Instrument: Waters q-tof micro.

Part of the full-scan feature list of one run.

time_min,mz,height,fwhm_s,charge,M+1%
0.55,331.206,2.0e3,2,-,-
0.55,118.087,1.1e4,2,1,8
0.55,116.071,9.9e3,5,1,6
0.56,232.155,5.2e3,3,-,-
0.56,241.155,3.0e3,3,-,-
0.56,280.094,2.9e3,1,-,-
0.56,140.069,2.2e3,1,-,-
0.56,246.171,9.4e3,3,1,13
0.56,265.113,1.9e3,1,-,-
0.56,258.110,1.6e3,3,-,-
0.56,122.072,7.2e3,2,1,7
0.56,144.048,3.0e3,2,-,-
0.56,131.119,2.8e3,1,-,-
0.57,156.043,2.0e3,2,-,-
0.57,365.159,1.8e3,2,-,-
0.57,283.177,1.5e3,3,-,-
0.57,409.183,1.4e3,2,-,-
0.57,146.118,2.7e3,3,-,-
0.57,321.133,2.0e3,2,1,19
0.57,298.096,1.6e3,3,-,-
0.57,160.135,1.4e3,5,-,-
0.57,239.148,1.8e3,2,-,-
0.57,217.104,1.5e3,2,-,-
0.57,261.131,1.4e3,2,-,-
0.58,136.062,1.6e3,2,-,-
0.58,133.086,1.5e3,3,-,-
0.58,277.101,1.4e3,2,-,-
0.58,260.186,1.8e3,2,1,19
0.59,296.067,1.4e3,2,-,-
0.61,120.081,3.4e3,4,-,-
0.61,226.181,2.5e3,3,1,13
0.61,132.102,1.7e3,3,-,-
0.63,485.359,1.4e3,3,1,32
0.64,250.179,4.0e3,3,-,-
0.64,193.158,1.5e3,2,-,-
0.65,171.150,8.9e3,2,1,10
0.65,707.254,2.9e3,2,-,-
0.65,266.151,1.6e3,3,-,-
0.65,228.196,2.1e3,3,-,-
0.65,175.149,2.0e3,3,1,13
0.66,228.198,2.3e3,2,-,-
0.68,471.304,1.9e3,2,-,-
0.68,415.211,3.2e3,3,1,30
0.68,471.310,2.1e3,2,-,-
0.69,460.271,1.8e3,2,1,37
0.69,119.086,1.4e3,3,-,-
0.70,384.771,3.7e3,3,2,52
0.72,120.083,3.0e3,1,-,-
0.74,506.143,2.7e3,3,-,-
0.74,240.233,2.5e3,3,-,-
0.74,381.249,1.6e3,2,-,-
0.76,479.324,2.0e3,2,-,-
0.76,280.137,2.7e3,2,-,-
0.77,478.323,4.5e3,3,-,-
0.78,200.238,2.5e3,3,-,-
0.79,452.322,1.1e4,3,-,-
0.79,317.197,6.9e3,3,1,22
0.79,505.219,2.1e3,3,1,36
0.79,457.276,1.4e3,4,-,-
0.79,304.300,1.0e4,3,1,26
0.79,435.296,6.0e3,3,1,26
0.79,480.353,2.0e3,3,1,24
0.80,453.325,3.1e3,2,-,-
0.82,526.361,1.6e3,1,-,-
0.84,214.253,3.1e3,3,-,-
0.84,526.862,1.3e3,3,-,-
0.84,274.273,1.7e3,3,1,30
0.85,526.356,1.6e3,2,1,23
0.85,670.327,9.9e3,3,1,42
0.85,691.256,9.5e3,3,-,-
0.85,653.297,4.2e3,3,1,35
0.85,711.354,3.0e3,3,1,45
0.86,468.388,3.4e3,4,1,24
0.86,697.341,1.7e3,2,-,-
0.86,698.358,4.9e3,3,1,38
0.86,512.416,3.7e3,3,1,20
0.86,692.261,3.1e3,3,1,52
0.86,556.440,1.8e3,2,1,33
0.86,600.466,1.4e3,3,-,-
0.86,693.254,1.3e3,2,-,-
0.87,230.248,2.2e3,3,-,-
0.87,675.282,2.1e3,3,-,-
0.91,301.142,4.5e3,4,1,15
0.92,268.263,1.4e3,3,-,-
0.93,398.326,3.5e3,4,-,-
0.93,490.231,2.2e3,3,1,37
0.93,534.286,1.8e3,3,-,-
0.93,544.339,1.4e3,5,1,49
0.93,369.167,1.4e3,2,1,16
0.94,489.227,6.1e3,3,-,-
0.94,448.338,1.4e3,2,-,-
0.95,494.323,4.1e3,4,1,29
0.96,228.269,6.3e3,3,-,-
0.98,425.214,2.5e3,3,1,23
0.99,441.189,2.6e3,3,1,29
0.99,332.332,3.5e3,3,1,25
0.99,340.322,3.4e3,4,-,-
1.00,520.346,1.8e3,2,1,31
1.01,520.337,2.4e3,5,1,35
1.03,338.341,1.4e3,6,-,-
1.04,185.118,3.8e3,3,1,9
1.04,470.250,1.5e3,1,-,-
1.05,288.291,1.7e3,3,-,-
1.08,466.329,1.5e3,3,-,-
1.09,280.097,2.0e3,2,1,21
1.09,540.451,1.7e3,2,-,-
1.09,496.421,2.4e3,3,1,30
1.09,540.446,1.4e3,3,1,45
1.11,497.345,2.1e3,2,-,-
1.14,688.522,1.9e3,3,-,-
1.14,338.345,1.5e3,1,-,-
1.15,298.348,1.1e4,3,-,-
1.15,644.496,2.6e3,2,1,30
1.15,280.097,1.9e3,3,1,29
1.15,228.233,4.7e3,3,1,12
1.16,426.359,9.9e3,3,-,-
1.16,299.351,2.2e3,3,-,-
1.17,600.469,2.4e3,3,1,37
1.18,556.441,3.0e3,2,1,48
1.19,518.323,1.9e3,3,-,-
1.19,104.107,2.9e3,5,1,7
1.20,512.417,4.2e3,3,1,38
1.21,338.342,1.5e3,3,-,-
1.21,434.340,3.8e3,6,-,-
1.21,352.321,1.9e3,2,-,-
1.22,342.338,3.4e3,3,1,33
1.22,695.368,7.7e3,3,1,33
1.22,681.344,2.6e3,3,-,-
1.22,660.294,2.1e3,3,-,-
1.22,710.400,1.9e3,2,-,-
1.24,654.334,9.6e3,3,1,32
1.24,659.287,4.8e3,4,-,-
1.24,256.300,4.4e3,4,-,-
1.24,468.390,2.7e3,3,1,27
1.25,428.374,9.8e3,5,1,25
1.25,451.362,1.5e3,4,-,-
1.25,424.366,1.7e3,2,1,29
1.26,407.337,4.1e3,3,-,-
1.27,368.353,3.6e3,4,1,32
1.28,338.344,1.5e3,3,-,-
1.29,363.310,4.2e3,3,1,31
1.29,659.294,1.8e3,2,-,-
1.29,480.344,7.1e3,4,1,32
1.31,658.509,1.5e3,3,1,49
1.31,319.284,2.4e3,2,1,20
1.31,338.339,1.7e3,4,-,-
1.33,506.363,1.8e3,2,-,-
1.33,614.486,1.4e3,3,-,-
1.36,482.360,1.0e4,3,1,32
1.36,570.456,1.6e3,3,-,-
1.37,330.337,6.0e3,3,1,31
1.38,526.431,1.9e3,3,1,44
1.38,438.301,1.6e3,4,1,26
1.39,508.377,2.9e3,3,1,28
1.39,506.358,1.8e3,6,-,-
1.39,104.107,3.1e3,5,-,-
1.39,654.391,2.0e3,5,1,17
1.41,1148.312,3.7e3,2,1,31
1.41,582.890,2.7e3,2,-,-
1.41,563.802,2.7e3,2,-,-
1.41,563.633,2.4e3,2,-,-
1.41,647.374,1.8e3,3,-,-
1.42,1163.788,3.3e3,3,1,79
1.42,545.409,3.1e3,3,1,31
1.42,863.597,1.8e3,3,1,86
1.42,866.607,2.7e3,3,2,123
1.42,301.186,2.3e3,4,-,-
1.42,583.402,1.5e3,2,-,-
1.42,898.099,1.3e3,2,-,-
1.42,583.395,1.3e3,3,-,-
1.43,603.377,4.5e3,5,-,-
1.45,421.352,1.4e3,3,-,-
1.45,602.378,1.0e4,5,-,-
1.45,653.388,5.7e3,5,-,-
1.45,669.363,1.3e3,3,-,-
1.47,428.374,1.0e4,3,1,28
1.47,338.342,1.6e3,11,-,-
1.48,377.325,1.7e3,4,1,26
1.50,392.293,1.4e3,1,-,-
1.51,601.382,2.1e3,1,-,-
1.53,628.499,1.5e3,3,-,-
1.53,338.340,1.6e3,2,1,37
1.54,326.306,5.5e3,4,-,-
1.55,348.288,1.9e3,3,-,-
1.56,584.478,1.6e3,3,-,-
1.56,104.107,1.4e3,3,-,-
1.56,436.357,4.7e3,3,1,28
1.59,550.386,1.9e3,2,1,34
1.59,540.452,1.5e3,2,1,34
1.60,363.184,1.3e3,2,-,-
1.60,363.179,1.7e3,3,-,-
1.61,198.184,1.6e3,1,-,-
1.61,266.149,3.3e3,6,1,21
1.61,362.303,4.6e3,3,-,-
1.61,133.101,2.6e3,4,-,-
1.61,793.627,1.5e3,3,1,50
1.61,368.314,1.4e3,1,-,-
1.62,191.142,3.3e3,2,-,-
1.62,95.086,3.2e3,3,1,8
1.62,244.191,2.8e3,3,1,15
1.62,198.185,2.7e3,2,-,-
1.62,121.101,2.2e3,3,-,-
1.62,119.086,2.2e3,3,-,-
1.62,227.211,1.5e3,3,-,-
1.62,173.133,9.1e3,3,1,16
1.62,266.171,8.9e3,4,-,-
1.62,163.149,5.4e3,3,-,-
1.62,211.169,4.9e3,3,1,19
1.62,210.185,4.6e3,3,-,-
1.62,191.144,3.1e3,3,-,-
1.62,422.266,2.5e3,5,-,-
1.62,208.169,1.9e3,3,-,-
1.62,181.159,1.9e3,3,-,-
1.62,151.148,1.8e3,2,1,13
1.62,239.149,1.4e3,4,-,-
1.62,496.420,1.3e3,3,1,29
1.62,209.154,4.6e3,3,-,-
1.62,109.101,3.5e3,3,1,15
1.62,147.117,2.8e3,3,1,15
1.62,209.177,2.4e3,3,-,-
1.62,131.086,1.7e3,4,1,16
1.62,135.117,1.5e3,3,-,-
1.62,81.070,1.4e3,3,-,-
1.63,221.175,9.0e3,4,-,-
1.63,226.181,5.8e3,3,1,19
1.63,406.293,3.9e3,3,-,-
1.63,266.151,3.6e3,5,-,-
1.63,222.182,3.2e3,3,-,-
1.63,220.167,1.8e3,4,-,-
1.63,282.279,6.0e3,3,1,21
1.63,430.362,2.9e3,3,-,-
1.63,149.133,2.8e3,3,-,-
1.63,107.085,2.3e3,3,-,-
1.63,267.173,1.7e3,3,-,-
1.65,369.383,2.2e3,4,-,-
1.65,369.386,2.4e3,4,1,25
1.65,482.321,2.1e3,4,-,-
1.67,222.179,1.5e3,1,-,-
1.70,391.342,1.6e3,2,-,-
1.71,538.389,2.1e3,3,-,-
1.72,173.133,3.9e3,3,1,17
1.72,198.186,3.4e3,3,-,-
1.72,220.168,2.3e3,4,-,-
1.72,133.102,2.1e3,3,-,-
1.72,210.185,2.1e3,3,-,-
1.72,793.628,1.9e3,3,-,-
1.72,151.149,1.6e3,3,-,-
1.72,431.385,1.1e4,3,1,24
1.72,221.175,1.0e4,3,1,26
1.72,163.149,8.7e3,2,1,13
1.72,266.172,7.9e3,4,-,-
1.72,237.150,7.8e3,5,-,-
1.72,181.159,7.8e3,3,1,18
1.72,508.377,7.7e3,3,1,25
1.72,211.170,4.4e3,2,1,19
1.72,227.165,3.3e3,3,-,-
1.72,226.180,3.0e3,3,-,-
1.72,209.153,2.5e3,2,-,-
1.72,149.134,1.4e3,3,1,19
1.73,408.310,1.1e4,3,1,22
1.73,244.192,5.6e3,3,1,11
1.73,362.304,4.0e3,3,1,29
1.73,109.102,3.6e3,3,-,-
1.73,95.086,2.5e3,3,-,-
1.73,266.150,2.3e3,6,1,24
1.73,147.118,1.9e3,3,-,-
1.73,119.087,1.8e3,3,1,11
1.73,121.102,1.6e3,3,-,-
1.73,107.086,1.5e3,3,-,-
1.73,193.159,9.3e3,3,1,17
1.73,425.285,2.8e3,5,-,-
1.73,771.649,1.7e3,2,-,-
1.74,430.363,2.2e3,2,-,-
1.74,199.190,1.4e3,3,-,-
1.74,135.118,1.3e3,3,-,-
1.74,238.153,1.4e3,4,-,-
1.76,594.413,2.3e3,5,1,28
1.80,510.393,3.9e3,3,1,27
1.81,104.107,1.6e3,4,-,-
1.86,384.384,3.2e3,3,1,35
1.90,591.448,3.1e3,3,1,30
1.91,301.212,1.4e3,2,-,-
1.95,456.405,1.1e4,3,1,29
1.95,482.417,1.6e3,3,-,-
2.04,971.568,2.1e3,3,-,-
2.05,972.573,1.5e3,2,1,31
2.07,464.388,1.8e3,3,1,31
2.12,310.311,9.1e3,3,1,24
2.21,436.342,1.0e4,3,-,-
2.22,279.160,9.0e3,3,1,18
2.22,437.345,3.1e3,3,-,-
2.22,367.337,1.7e3,3,-,-
2.23,621.311,7.4e3,3,-,-
2.23,666.368,3.1e3,4,-,-
2.24,659.268,3.5e3,3,1,35
2.24,679.364,2.5e3,3,1,34
2.25,643.294,1.6e3,4,1,50
2.28,622.438,2.2e3,2,-,-
2.28,393.298,5.7e3,3,1,26
2.28,536.408,2.9e3,3,1,20
2.28,371.315,2.8e3,4,1,22
2.29,409.272,2.4e3,3,1,22
2.29,129.055,2.0e3,3,-,-
2.30,1027.589,2.5e3,3,1,58
2.34,822.558,2.0e3,3,-,-
2.34,748.547,1.8e3,4,1,37
2.35,746.535,2.0e3,5,-,-
2.36,649.459,2.1e3,2,-,-
2.38,648.459,6.9e3,5,1,46
2.39,298.310,2.5e3,3,1,18
2.41,722.533,4.6e3,4,-,-
2.41,494.359,2.3e3,4,-,-
2.45,939.599,2.2e3,2,-,-
2.46,934.641,3.7e3,4,1,72
2.46,748.550,1.1e4,3,1,42
2.47,674.475,1.7e3,5,-,-
2.48,798.566,4.6e3,3,-,-
2.49,799.574,2.7e3,1,-,-
2.50,799.564,2.4e3,3,-,-
2.50,746.535,2.5e3,4,1,35
2.50,504.361,1.5e3,2,-,-
2.51,368.425,5.7e3,3,1,35
2.51,749.541,1.5e3,2,-,-
2.51,772.548,1.5e3,5,-,-
2.51,459.300,1.8e3,2,-,-
2.52,824.576,1.8e3,3,1,61
2.52,796.548,1.6e3,3,-,-
2.53,329.244,1.3e3,2,-,-
2.54,298.309,1.3e3,3,1,23
2.59,774.565,4.0e3,6,1,48
2.62,823.486,3.1e3,2,-,-
2.63,776.576,1.4e3,3,-,-
2.63,822.484,5.9e3,3,-,-
2.63,824.481,1.5e3,2,1,43
2.65,823.492,2.1e3,2,-,-
2.66,748.549,4.0e3,4,1,41
2.67,749.549,1.4e3,3,-,-
2.68,608.471,2.2e3,3,-,-
2.68,608.462,1.7e3,3,-,-
2.70,736.549,3.2e3,3,1,49
2.72,303.305,4.7e3,3,-,-
2.72,240.234,1.5e3,3,-,-
2.72,312.325,1.9e3,3,1,30
2.72,734.532,1.7e3,3,-,-
2.73,304.305,1.4e3,3,-,-
2.73,775.568,1.4e3,6,-,-
2.74,340.345,2.1e3,1,-,-
2.75,776.572,1.7e3,3,-,-
2.75,762.562,3.7e3,2,1,47
2.76,800.582,1.4e3,3,-,-
2.77,762.557,2.2e3,2,1,75
2.77,776.561,1.3e3,2,-,-
2.79,776.584,3.2e3,2,-,-
2.80,777.583,2.1e3,5,-,-
2.81,438.503,1.8e3,2,1,43
2.81,776.576,3.4e3,4,-,-
2.81,750.555,3.1e3,2,-,-
2.82,778.589,1.8e3,2,-,-
2.83,748.549,7.7e3,7,1,44
2.83,778.597,1.6e3,3,1,55
2.85,750.562,5.0e3,3,1,33
2.86,802.595,2.2e3,6,1,51
2.86,798.560,1.9e3,4,-,-
2.87,647.513,2.1e3,2,-,-
2.87,804.607,1.3e3,3,-,-
2.89,722.532,3.3e3,3,1,39
2.92,672.457,3.7e3,4,1,46
2.92,688.430,1.8e3,3,1,41
2.92,749.557,1.7e3,3,-,-
2.93,826.599,1.6e3,5,-,-
2.93,673.527,4.3e3,3,-,-
2.93,775.562,2.2e3,7,-,-
2.94,684.495,1.9e3,3,1,26
2.94,736.585,2.3e3,3,-,-
2.94,674.530,2.3e3,3,-,-
2.96,698.472,1.8e3,4,-,-
2.96,746.530,1.6e3,6,1,41
2.97,622.481,1.6e3,3,1,36
2.97,726.507,3.2e3,12,-,-
2.98,752.518,2.1e3,4,-,-
2.98,802.540,1.4e3,4,-,-
2.99,772.546,4.4e3,3,1,42
2.99,852.557,4.0e3,3,-,-
3.00,853.559,2.4e3,3,-,-
3.01,566.455,2.4e3,3,-,-
3.02,749.552,5.3e3,3,-,-
3.03,770.537,1.5e3,1,-,-
3.03,748.549,1.1e4,3,-,-
3.05,677.503,3.7e3,2,1,36
3.05,727.508,1.9e3,5,-,-
3.05,736.547,1.6e3,3,-,-
3.06,800.578,1.8e3,8,-,-
3.06,803.553,1.3e3,2,-,-
3.06,798.564,5.2e3,3,1,44
3.06,814.537,2.7e3,1,-,-
3.06,752.528,1.9e3,3,-,-
3.06,779.581,1.4e3,2,-,-
3.07,778.587,8.0e3,3,1,19
3.07,802.537,1.7e3,4,1,56
3.08,702.508,9.4e3,9,-,-
